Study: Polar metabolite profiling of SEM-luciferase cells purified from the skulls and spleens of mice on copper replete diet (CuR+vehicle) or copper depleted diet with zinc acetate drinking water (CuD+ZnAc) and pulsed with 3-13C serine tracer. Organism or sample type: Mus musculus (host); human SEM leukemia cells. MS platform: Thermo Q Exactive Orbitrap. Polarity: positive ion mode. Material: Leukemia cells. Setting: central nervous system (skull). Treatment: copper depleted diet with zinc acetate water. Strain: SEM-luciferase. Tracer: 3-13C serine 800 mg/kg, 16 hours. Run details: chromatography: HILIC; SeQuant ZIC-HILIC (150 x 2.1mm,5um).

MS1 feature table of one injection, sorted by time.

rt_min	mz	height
5.23	846.412	1.2e5
5.23	242.170	1.2e5
5.23	132.065	1.2e5
5.25	112.050	7.1e5
5.25	157.169	5.4e5
5.25	244.087	4.2e5
5.25	297.123	1.4e5
5.25	234.144	1.1e5
5.25	186.112	1.0e5
5.27	571.427	1.1e5
5.27	304.288	9.7e4
5.29	332.317	1.2e5
5.29	283.181	1.1e5
5.29	267.188	1.0e5
5.30	72.044	2.5e5
5.32	371.209	1.6e5
5.32	198.086	1.4e5
5.32	118.122	1.4e5
5.32	186.148	1.2e5
5.32	314.170	1.1e5
5.34	84.044	4.2e5
5.34	186.075	3.9e5
5.34	118.051	2.3e5
5.34	203.137	1.9e5
5.34	149.059	1.4e5
5.34	232.077	1.3e5
5.34	275.066	1.3e5
5.34	142.122	1.2e5
5.36	90.055	3.3e5
5.36	196.096	1.3e5
5.36	381.152	1.2e5
5.36	837.590	1.1e5
5.36	356.263	1.1e5
5.38	159.076	2.4e5
5.38	130.153	1.7e5
5.38	528.369	1.6e5
5.38	130.163	1.5e5
5.38	217.115	1.1e5
5.38	262.084	1.0e5
5.40	138.076	1.8e5
